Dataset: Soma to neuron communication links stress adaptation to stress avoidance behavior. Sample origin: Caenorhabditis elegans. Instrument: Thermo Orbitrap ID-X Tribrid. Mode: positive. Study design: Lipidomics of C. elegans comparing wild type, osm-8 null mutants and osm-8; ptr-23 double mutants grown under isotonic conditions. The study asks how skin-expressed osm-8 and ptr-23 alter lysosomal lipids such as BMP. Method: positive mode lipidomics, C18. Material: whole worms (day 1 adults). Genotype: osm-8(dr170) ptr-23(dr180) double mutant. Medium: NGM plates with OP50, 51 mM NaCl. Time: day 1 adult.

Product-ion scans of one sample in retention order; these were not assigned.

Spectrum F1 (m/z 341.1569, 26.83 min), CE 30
341.157:100 99.044:49 54.899:40 161.142:39

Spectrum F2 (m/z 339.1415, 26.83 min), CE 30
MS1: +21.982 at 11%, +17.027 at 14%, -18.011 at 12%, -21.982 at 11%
228.154:100

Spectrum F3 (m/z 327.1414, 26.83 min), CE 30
59.060:100 154.901:92 119.126:78

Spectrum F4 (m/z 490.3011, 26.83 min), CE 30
88.112:100 59.060:87 99.043:85 167.853:62

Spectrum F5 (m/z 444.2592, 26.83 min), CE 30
88.112:100 56.632:70 54.218:48 126.454:47 129.316:46 97.066:46 86.663:45 52.560:44

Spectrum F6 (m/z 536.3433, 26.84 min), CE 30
166.092:100 131.467:99 92.349:98 235.424:97 61.534:96 126.923:84

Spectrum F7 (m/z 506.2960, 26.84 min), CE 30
88.112:100 59.060:66 266.213:53 182.006:48 176.140:46 97.065:41

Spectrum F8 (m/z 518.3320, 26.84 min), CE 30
88.112:100 413.352:92 236.940:90 172.080:87 386.307:87 503.332:80

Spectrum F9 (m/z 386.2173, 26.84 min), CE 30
88.112:100 102.129:35 54.813:29 85.430:28 73.718:27 116.039:26 161.277:25 54.479:24

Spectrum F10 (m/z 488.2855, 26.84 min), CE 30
88.112:100 69.980:94 479.087:91 412.373:90 66.898:86 100.013:78

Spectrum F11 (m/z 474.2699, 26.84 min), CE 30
88.112:100 319.869:66 56.983:63 261.217:62 94.100:58 141.908:57 429.414:56 375.391:54

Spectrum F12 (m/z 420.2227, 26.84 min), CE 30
59.061:100 166.794:59 115.076:57 211.076:57 88.111:55

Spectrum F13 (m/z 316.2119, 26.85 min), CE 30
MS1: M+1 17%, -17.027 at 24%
111.044:100 316.213:89 70.894:61 62.963:59 112.970:57

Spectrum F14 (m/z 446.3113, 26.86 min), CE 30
88.112:100 216.000:54 73.931:43 59.060:40 258.990:37

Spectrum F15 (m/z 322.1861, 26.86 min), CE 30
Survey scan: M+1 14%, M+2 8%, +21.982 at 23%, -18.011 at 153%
56.103:100 271.473:94 68.477:91

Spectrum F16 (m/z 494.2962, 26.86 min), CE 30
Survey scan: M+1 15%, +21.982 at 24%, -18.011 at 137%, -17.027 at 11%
101.059:100 59.060:77 99.044:77 97.064:68 59.016:67

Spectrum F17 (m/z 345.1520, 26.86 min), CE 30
59.060:100 205.033:47 101.045:46 80.833:44 52.765:39

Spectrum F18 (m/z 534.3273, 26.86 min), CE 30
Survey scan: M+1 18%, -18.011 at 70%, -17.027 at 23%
123.080:100 190.227:87 200.813:84 235.290:74

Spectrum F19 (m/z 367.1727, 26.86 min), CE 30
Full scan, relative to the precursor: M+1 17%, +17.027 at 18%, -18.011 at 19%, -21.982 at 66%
367.167:100 184.056:89 178.960:88 68.931:88 153.093:81

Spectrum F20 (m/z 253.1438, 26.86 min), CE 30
141.572:100 161.154:85

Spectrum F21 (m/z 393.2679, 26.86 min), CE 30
59.060:100 297.111:76 125.904:73 134.905:65 54.895:65 78.100:64 62.922:63

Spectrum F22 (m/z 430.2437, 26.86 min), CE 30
88.112:100 291.416:39 231.343:35 87.740:34 97.065:34 59.664:33 136.114:32

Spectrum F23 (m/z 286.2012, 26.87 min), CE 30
84.867:100 73.425:98 68.601:98 245.700:95 72.813:88

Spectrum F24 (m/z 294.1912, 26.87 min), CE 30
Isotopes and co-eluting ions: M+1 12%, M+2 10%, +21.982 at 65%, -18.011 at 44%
76.205:100 109.572:81 152.843:81 78.638:78 99.228:78 68.316:74 82.646:72

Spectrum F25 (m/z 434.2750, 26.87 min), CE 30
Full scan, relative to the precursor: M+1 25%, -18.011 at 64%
88.112:100 59.061:74 126.057:59 235.153:58 53.935:53 130.886:49 91.071:48 399.048:48

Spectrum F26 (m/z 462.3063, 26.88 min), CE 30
88.112:100 97.065:51 169.087:32 113.059:30 52.971:29

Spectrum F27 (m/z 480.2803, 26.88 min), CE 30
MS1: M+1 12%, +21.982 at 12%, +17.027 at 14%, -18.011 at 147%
59.060:100 113.868:87 62.132:83 140.425:81 207.049:78

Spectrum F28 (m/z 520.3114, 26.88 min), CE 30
88.112:100 81.813:68 259.707:68

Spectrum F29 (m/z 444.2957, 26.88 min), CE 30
88.112:100 139.427:67 308.895:60 76.682:60

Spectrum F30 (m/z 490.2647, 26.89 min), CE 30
88.112:100 446.731:44 394.932:42 119.856:37 427.976:35 111.925:34

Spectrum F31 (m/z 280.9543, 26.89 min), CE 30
104.992:100 156.925:13 153.097:12

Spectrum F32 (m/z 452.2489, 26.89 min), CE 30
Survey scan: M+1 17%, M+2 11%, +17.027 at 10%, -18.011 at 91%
142.643:100 373.815:99 283.877:92 53.266:92 94.080:92 69.233:87 80.746:85 67.255:84

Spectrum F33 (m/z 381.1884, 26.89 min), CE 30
381.191:100 164.086:41 373.846:40 217.237:33 313.854:32 61.918:30

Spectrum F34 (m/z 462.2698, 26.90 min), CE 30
88.112:100 59.060:58 109.066:47 210.130:44

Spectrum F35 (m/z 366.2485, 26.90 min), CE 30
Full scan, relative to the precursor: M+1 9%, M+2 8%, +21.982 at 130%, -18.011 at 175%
51.043:100 187.012:93 278.326:88 95.953:84 54.036:83 331.990:81 352.992:79 220.816:78 98.042:78 131.998:77 57.951:75 294.172:75 154.036:74 63.989:73 291.085:73 287.247:71 158.037:70 341.311:70

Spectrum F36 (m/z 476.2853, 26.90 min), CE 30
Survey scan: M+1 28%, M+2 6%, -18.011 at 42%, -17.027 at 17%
165.554:100 60.312:99 59.061:89 305.861:85 109.009:82 442.570:81 86.541:77

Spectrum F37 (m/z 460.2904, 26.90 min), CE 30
119.085:100 88.112:87 102.128:81 70.947:60

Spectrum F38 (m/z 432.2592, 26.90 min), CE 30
88.112:100 165.180:27 91.127:25 379.253:24

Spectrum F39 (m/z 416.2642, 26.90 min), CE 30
88.112:100 102.128:82 176.423:59 257.664:55 277.265:55

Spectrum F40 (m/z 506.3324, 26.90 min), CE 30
88.112:100 59.060:82 184.166:44 155.107:43 163.052:43 78.107:37

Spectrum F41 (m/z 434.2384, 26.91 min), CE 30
88.112:100 99.044:71 59.060:54 391.797:48 108.933:46 51.023:45 251.851:43 129.001:41

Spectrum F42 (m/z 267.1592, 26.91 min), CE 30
53.139:100

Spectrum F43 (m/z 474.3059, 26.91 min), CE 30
88.112:100 266.295:46 135.002:46 426.777:45 230.986:43 444.125:42 59.061:39 247.220:38

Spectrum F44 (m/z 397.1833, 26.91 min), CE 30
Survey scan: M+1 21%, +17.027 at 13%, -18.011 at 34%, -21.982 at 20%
86.971:100 397.177:92 161.841:83 108.144:82

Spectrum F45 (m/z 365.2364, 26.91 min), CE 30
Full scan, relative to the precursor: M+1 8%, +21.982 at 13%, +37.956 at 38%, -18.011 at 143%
59.060:100 64.814:40 55.625:37 305.175:33 84.483:31

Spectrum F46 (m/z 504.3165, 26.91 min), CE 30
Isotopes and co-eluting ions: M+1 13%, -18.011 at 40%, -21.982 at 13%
88.112:100 73.944:43 435.244:42 156.174:41 436.804:38 391.780:37 70.889:34

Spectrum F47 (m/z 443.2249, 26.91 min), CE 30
59.060:100 164.088:71 423.394:59 170.021:51 219.121:49

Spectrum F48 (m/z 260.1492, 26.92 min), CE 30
67.635:100 82.597:88 163.769:88 246.845:86 64.167:85 53.086:85 66.412:81 159.800:78 236.002:72 187.686:71

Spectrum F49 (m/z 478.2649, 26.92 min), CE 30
99.044:100 59.060:88 354.269:88 401.694:84 95.996:82

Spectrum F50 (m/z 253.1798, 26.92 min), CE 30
121.099:100 97.118:99 123.080:87 67.945:87 137.058:80

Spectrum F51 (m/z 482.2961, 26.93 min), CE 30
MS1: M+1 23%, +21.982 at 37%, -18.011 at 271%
51.935:100 51.541:99 194.318:97 462.619:93 366.018:89 346.928:80

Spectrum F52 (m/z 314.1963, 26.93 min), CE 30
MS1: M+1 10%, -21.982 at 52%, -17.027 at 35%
122.356:100 65.233:95 88.472:89 99.684:86 81.410:80 50.044:78 61.726:73 217.526:70

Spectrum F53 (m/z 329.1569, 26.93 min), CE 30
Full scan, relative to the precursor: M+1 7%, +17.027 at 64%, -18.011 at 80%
302.039:100 73.900:88 51.046:88 161.169:86

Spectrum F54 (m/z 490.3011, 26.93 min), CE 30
59.060:100 88.112:71 97.065:62 334.906:62 212.175:60 142.003:58

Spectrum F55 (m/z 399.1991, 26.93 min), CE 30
50.869:100 224.805:99 50.447:89 262.433:85

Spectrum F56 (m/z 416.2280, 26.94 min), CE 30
88.112:100 102.128:53 51.583:50 232.518:44 78.296:39 54.692:38 56.087:37 186.477:37 61.700:37

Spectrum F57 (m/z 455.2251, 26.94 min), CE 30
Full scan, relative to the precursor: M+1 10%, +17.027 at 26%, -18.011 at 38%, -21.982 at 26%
59.060:100 52.472:93 128.556:78 73.678:73 220.513:73 68.720:72 237.148:72 197.864:71 78.287:65

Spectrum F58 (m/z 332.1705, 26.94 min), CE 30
169.086:100 88.112:85 272.193:62 330.191:59

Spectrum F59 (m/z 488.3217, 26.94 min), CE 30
88.112:100 81.424:62 157.476:55 187.258:53 178.744:52 132.906:52 136.781:51 94.984:50

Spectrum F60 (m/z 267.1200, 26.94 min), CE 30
267.119:100 123.080:64 50.618:43 73.086:42

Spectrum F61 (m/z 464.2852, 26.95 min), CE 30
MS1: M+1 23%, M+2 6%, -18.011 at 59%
123.081:100 115.076:70 57.024:70 201.808:64 371.412:64

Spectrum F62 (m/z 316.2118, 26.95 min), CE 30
316.215:100 111.044:80 88.112:79 190.836:74

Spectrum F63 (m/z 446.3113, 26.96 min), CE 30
88.112:100 139.184:29 328.926:28 123.886:27 91.055:26 66.007:26

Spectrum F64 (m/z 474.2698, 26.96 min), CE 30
88.112:100 82.810:63 61.316:53 95.428:48 131.177:48 123.080:47 133.005:46 71.150:44 53.265:43 97.507:43

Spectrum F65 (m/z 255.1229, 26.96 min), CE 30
71.045:100 154.927:94 137.096:91 123.463:88 128.674:86

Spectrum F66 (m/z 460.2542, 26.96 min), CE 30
88.112:100 119.086:84 52.128:55 258.398:51 52.437:51 79.026:46 79.823:43

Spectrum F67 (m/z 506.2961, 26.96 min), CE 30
88.112:100 99.044:55 97.065:55 57.073:34

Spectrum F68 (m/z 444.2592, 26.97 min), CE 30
88.112:100 379.855:58 380.798:58 164.821:55 192.974:51 362.065:51 104.076:46

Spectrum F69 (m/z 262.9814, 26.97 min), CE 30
104.992:100 86.063:28 71.424:27 102.530:25 141.651:24 92.159:23 71.599:23 146.221:23

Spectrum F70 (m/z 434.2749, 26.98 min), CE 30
88.112:100 74.096:59 59.060:52 56.996:40 69.973:39

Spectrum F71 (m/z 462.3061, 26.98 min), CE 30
97.064:100 88.112:93 59.060:68 111.080:44 213.902:41 409.954:40

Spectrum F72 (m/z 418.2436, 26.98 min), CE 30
88.112:100 59.060:45 169.087:40 407.385:37 81.086:36 269.783:35 70.071:34

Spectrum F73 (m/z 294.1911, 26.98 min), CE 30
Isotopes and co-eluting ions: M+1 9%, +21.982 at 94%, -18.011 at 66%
182.903:100 108.951:99 244.118:92 55.013:90 87.121:87

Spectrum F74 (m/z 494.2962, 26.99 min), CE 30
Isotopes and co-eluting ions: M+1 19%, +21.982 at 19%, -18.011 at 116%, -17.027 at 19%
59.060:100 250.547:70 196.511:69 54.338:68 181.405:68 350.783:64 193.831:63
